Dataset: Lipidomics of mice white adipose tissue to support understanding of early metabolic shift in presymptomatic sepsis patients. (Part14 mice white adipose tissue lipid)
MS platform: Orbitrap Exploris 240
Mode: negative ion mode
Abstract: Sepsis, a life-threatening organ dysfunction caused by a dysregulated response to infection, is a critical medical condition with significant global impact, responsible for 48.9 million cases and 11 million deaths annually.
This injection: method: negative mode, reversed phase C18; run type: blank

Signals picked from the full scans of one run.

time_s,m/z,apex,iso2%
32,201.802,1.3e6,-
32,219.845,1.2e6,-
33,220.814,7.6e6,-
33,218.817,7.4e6,-
33,222.811,2.7e6,-
33,205.840,1.8e6,-
33,207.837,1.6e6,-
33,241.824,2.4e6,-
33,243.820,1.8e6,-
35,298.943,6.5e6,-
37,206.973,2.6e6,3
38,328.995,2.6e6,14
39,281.010,8.9e6,-
39,357.008,3.4e6,9
39,223.028,2.9e6,-
39,311.002,2.5e6,13
39,329.927,2.1e6,39
39,384.000,1.8e6,17
39,289.906,1.7e6,-
39,291.903,1.2e6,22
39,459.998,1.2e6,28
39,375.932,1.2e6,51
39,299.934,2.9e6,39
39,309.963,1.5e6,10
39,365.903,1.3e6,66
43,385.021,4.7e6,13
43,403.945,4.6e6,44
43,413.974,2.0e6,18
44,297.047,4.0e6,-
45,202.079,4.6e6,-
45,608.036,2.2e6,43
45,203.087,1.5e6,-
45,371.958,1.5e6,-
45,355.028,3.7e7,11
45,373.953,1.9e7,42
45,383.982,1.3e7,12
45,503.084,2.9e6,25
46,532.038,2.6e7,26
46,223.028,1.2e7,-
46,239.060,4.2e6,-
46,225.008,1.9e6,-
46,530.042,1.5e6,-
46,224.027,1.3e6,-
47,363.924,7.4e6,71
47,367.918,1.2e6,-
48,578.043,5.9e6,30
48,568.014,2.0e6,54
49,595.095,8.5e6,26
49,624.049,8.2e6,32
49,614.020,7.5e6,56
49,818.110,1.9e6,43
49,603.991,1.5e6,100
49,371.066,1.2e6,14
50,401.034,1.9e7,11
50,409.930,3.5e6,74
50,419.959,2.9e6,43
50,373.039,2.4e6,17
50,429.987,1.4e6,10
50,399.901,1.4e6,100
50,477.964,1.2e6,49
51,317.101,1.3e6,-
52,652.062,2.0e6,49
53,429.047,2.0e7,15
53,447.972,1.6e7,48
53,458.001,1.0e7,16
53,437.943,7.3e6,77
53,680.075,5.8e6,45
53,441.937,1.4e6,-
54,388.155,1.8e6,-
55,415.032,3.2e6,14
55,433.956,2.5e6,45
60,507.939,1.4e6,53
61,313.078,1.9e6,11
63,505.045,8.0e6,22
63,513.941,3.1e6,86
63,523.970,2.6e6,63
64,389.076,7.9e6,19
64,435.082,4.2e6,22
64,202.079,2.7e6,-
65,503.066,2.4e7,20
65,521.991,1.6e7,52
65,532.019,1.1e7,20
65,511.962,8.9e6,75
65,828.113,6.9e6,-
65,373.045,2.3e6,19
65,515.957,2.0e6,25
65,489.014,2.0e6,21
65,864.089,1.6e6,95
76,489.050,2.6e6,20
76,507.975,2.5e6,55
78,206.973,2.3e6,-
81,521.991,4.9e6,51
81,533.059,2.3e6,26
81,551.983,1.9e6,60
81,587.959,1.2e6,94
82,503.066,5.0e6,25
82,511.962,2.6e6,84
82,532.019,2.1e6,24
83,581.957,3.0e6,60
83,571.929,1.7e6,85
84,563.033,3.0e6,31
84,591.986,1.4e6,30
84,297.047,1.8e6,-
84,447.064,1.7e6,26
85,573.390,3.5e6,6
85,225.008,1.2e6,-
85,577.085,3.2e7,26
85,596.009,1.5e7,57
85,223.028,1.4e7,-
85,239.060,1.2e7,-
85,976.150,1.0e7,81
85,606.038,1.0e7,29
85,373.045,9.7e6,17
85,1014.125,3.9e6,49
85,1013.127,3.7e6,-
85,1012.126,3.6e6,-
85,993.202,2.7e6,82
85,202.079,2.7e6,-
85,224.027,1.8e6,-
85,240.059,1.4e6,-
85,241.056,1.3e6,-
85,225.025,1.2e6,-
86,585.981,9.4e6,85
86,463.095,1.9e6,23
87,589.977,2.4e6,-
91,206.973,2.5e6,-
91,426.103,1.6e6,59
91,581.957,1.4e6,61
91,563.033,1.2e6,28
107,596.009,1.3e6,57
109,473.073,4.6e6,17
109,491.998,2.8e6,43
109,502.027,1.8e6,17
109,481.969,1.6e6,74
120,659.999,8.6e6,100
120,202.079,4.7e6,-
120,663.994,3.1e6,-
120,203.087,1.8e6,-
121,239.060,4.0e7,-
121,651.103,2.6e7,37
121,223.028,2.4e7,-
121,313.078,1.8e7,12
121,1124.187,8.2e6,96
121,581.140,7.6e6,37
121,240.059,5.1e6,-
121,241.056,4.0e6,-
121,1160.163,3.9e6,-
121,224.027,3.4e6,-
121,225.025,2.7e6,-
121,1141.239,2.7e6,100
121,571.111,2.6e6,63
121,297.047,2.5e6,13
123,670.028,1.1e7,65
123,680.057,7.0e6,36
128,490.111,2.8e6,95
129,454.134,5.0e6,61
129,206.973,3.1e6,-
129,371.066,1.5e6,16
129,671.099,1.3e6,45
130,325.184,1.5e6,5
130,667.533,1.9e7,9
130,666.536,4.3e6,-
130,311.169,1.5e6,5
130,304.914,1.3e6,-
131,445.238,3.8e6,4
133,567.088,3.3e7,34
133,521.082,1.0e7,28
133,454.134,6.3e6,58
134,490.111,3.5e6,94
134,557.059,2.7e6,58
134,507.121,1.6e6,26
134,635.075,3.1e6,25
135,655.976,2.0e6,64
135,637.050,1.6e6,37
136,671.099,2.7e6,51
137,805.993,1.2e6,78
138,672.005,1.3e6,69
141,596.009,1.4e7,61
141,202.079,6.0e6,-
141,606.038,4.1e6,36
141,203.087,2.2e6,-
142,461.116,1.5e8,26
142,507.121,7.4e7,29
142,577.085,2.6e7,29
142,585.981,1.8e7,88
142,497.093,1.3e7,55
142,976.150,7.2e6,74
142,589.975,5.4e6,16
142,923.238,4.2e6,68
142,465.110,3.8e6,-
142,575.109,3.5e6,-
142,389.076,1.4e6,14
142,524.111,1.3e6,33
142,501.087,1.7e6,-
142,549.089,1.4e6,44
145,623.955,1.7e6,47
145,621.957,1.2e6,-
145,623.090,5.8e6,31
145,631.986,3.6e6,91
145,642.015,3.0e6,60
145,671.099,2.2e6,46
145,717.104,1.3e6,50
146,651.103,2.1e6,35
146,670.028,2.1e6,67
146,659.999,1.3e6,98
156,607.059,1.2e6,29
158,206.973,2.2e6,-
173,734.018,7.6e6,-
173,737.016,4.2e6,-
173,739.013,1.4e6,-
174,725.122,1.9e7,-
175,727.121,8.7e6,-
175,1274.224,6.9e6,-
175,202.079,5.4e6,-
175,1310.201,4.1e6,-
175,1308.202,2.9e6,-
175,1312.199,2.7e6,38
175,203.087,2.1e6,-
175,1277.222,2.0e6,20
175,1289.277,1.8e6,-
175,681.155,2.3e6,41
175,240.059,1.9e6,-
175,298.046,1.3e6,-
176,313.078,7.8e7,13
176,655.159,3.8e7,42
176,239.060,1.3e7,-
176,297.047,7.1e6,-
176,223.028,6.9e6,-
176,387.097,6.2e6,24
176,645.130,5.3e6,70
176,241.056,1.5e6,-
176,224.027,1.2e6,-
177,1272.225,5.6e6,-
177,1311.200,3.3e6,-
177,1309.202,2.8e6,-
177,729.119,1.5e6,-
178,726.123,1.1e7,-
178,736.016,7.1e6,-
178,754.075,5.2e6,43
178,735.019,4.3e6,-
178,738.013,3.0e6,-
179,744.047,8.9e6,75
181,492.195,1.3e6,33
181,595.101,3.4e6,38
181,482.166,3.2e6,61
187,482.166,4.7e6,64
187,518.142,2.9e6,86
187,595.101,2.5e6,36
187,223.028,2.4e6,-
187,745.117,1.3e6,54
189,393.277,2.5e6,32
189,421.226,1.4e6,-
189,723.595,2.0e7,10
189,722.598,4.8e6,-
189,325.184,2.3e6,4
189,311.169,2.3e6,5
189,339.200,1.3e6,3
189,502.223,1.3e6,7
190,671.099,6.9e6,48
190,473.270,2.5e6,4
191,641.107,6.3e6,43
191,206.973,2.2e6,-
191,373.045,2.0e6,19
192,482.166,5.7e6,65
192,518.142,3.9e6,90
194,665.137,1.8e6,29
194,684.060,1.4e6,61
194,725.125,4.7e6,38
194,700.020,3.7e6,74
194,647.109,3.5e6,61
194,681.096,2.5e6,36
194,710.050,2.2e6,45
194,674.128,1.3e6,43
195,521.082,1.5e7,30
195,611.133,5.7e6,37
195,581.140,4.4e6,34
195,737.993,2.0e6,42
195,735.996,1.8e6,-
195,657.137,1.7e6,36
196,445.084,5.7e7,23
196,651.103,1.5e7,37
196,535.135,5.5e6,27
196,571.111,4.6e6,66
196,202.079,3.0e6,-
196,1125.188,1.4e6,62
196,449.079,1.3e6,-
196,670.028,1.9e7,65
196,680.057,9.8e6,35
196,659.999,9.8e6,96
196,663.995,3.4e6,20
196,1124.187,1.3e6,-
196,668.033,1.2e6,-
198,736.016,1.3e6,-
198,744.047,1.2e6,78
198,734.018,1.2e6,-
206,744.046,1.5e6,-
206,734.018,1.4e6,-
207,521.082,4.2e7,32
207,746.025,1.3e7,73
207,611.133,1.3e7,36
207,725.125,9.6e6,-
207,727.097,9.3e6,48
207,735.997,9.2e6,97
207,756.054,6.5e6,41
207,647.109,4.2e6,80
207,739.992,3.8e6,27
207,674.128,3.1e6,47
207,1276.185,3.1e6,102
207,657.138,2.8e6,46
207,567.088,2.7e6,35
207,202.079,2.6e6,-
207,671.098,2.1e6,46
211,759.987,1.3e6,77
211,741.062,1.2e6,46
215,681.078,1.7e6,35
215,689.974,1.6e6,92
215,700.002,1.4e6,69
223,828.095,3.4e6,-
224,799.141,1.2e7,-
224,802.140,3.5e6,17
224,203.087,1.8e6,-
225,729.177,1.2e8,49
225,313.078,6.2e7,13
225,239.060,4.2e7,-
225,387.097,2.8e7,19
225,223.028,1.5e7,-
225,240.058,5.8e6,8
225,202.079,5.2e6,-
225,297.047,4.3e6,-
225,241.056,4.1e6,-
225,755.174,3.1e6,-
225,756.175,2.9e6,31
225,1456.240,2.5e6,-
225,1438.316,2.0e6,96
225,224.027,1.9e6,-
225,225.025,1.9e6,-
225,298.047,1.3e6,-
225,719.149,8.9e6,84
225,1420.263,3.6e6,-
225,829.096,2.5e6,-
225,1437.314,1.3e6,-
226,801.140,6.9e6,-
227,519.103,8.6e6,28
227,447.064,1.6e6,-
228,818.065,6.7e6,85
228,808.037,6.6e6,107
229,744.047,1.8e6,83
229,725.121,1.3e6,38
232,774.039,2.2e6,77
232,755.114,1.3e6,50
233,784.068,1.7e6,50
233,595.101,1.7e6,36
235,206.973,1.6e6,-
242,595.101,1.2e7,43
242,444.105,1.4e6,92
242,784.068,2.0e6,50
242,721.127,1.6e6,69
243,774.039,2.0e6,83
246,799.142,3.0e6,-
247,818.065,3.6e6,83
247,808.036,2.4e6,109
247,828.094,1.4e6,51
249,758.080,2.8e6,70
250,748.052,4.2e6,99
250,739.156,4.0e6,40
250,738.022,1.6e6,104
255,810.035,1.5e6,44
255,818.065,1.4e6,76
255,808.037,1.3e6,-
261,916.006,4.0e6,49
261,914.009,3.3e6,-
261,905.978,1.8e6,68
261,924.037,1.7e6,101
263,905.113,1.5e6,66
265,743.139,1.4e7,59
265,831.113,1.6e6,56
265,850.037,2.7e6,94
265,860.066,2.1e6,51
265,202.079,1.9e6,-
266,671.099,6.6e6,44
266,784.049,2.4e6,40
266,788.075,1.3e6,71
267,755.096,7.8e6,46
267,774.021,5.4e6,83
267,727.101,1.6e6,52
267,763.992,7.8e6,100
267,755.961,2.8e6,55
267,753.964,2.3e6,-
270,564.344,1.3e6,8
283,894.082,5.1e6,-
283,896.081,1.9e6,-
284,873.159,1.1e7,61
284,877.157,1.7e6,-
284,820.186,1.8e6,-
285,241.056,9.8e6,-
285,793.168,9.1e6,90
285,202.079,6.2e6,-
285,225.025,4.2e6,-
285,829.193,2.7e6,-
285,830.193,2.6e6,32
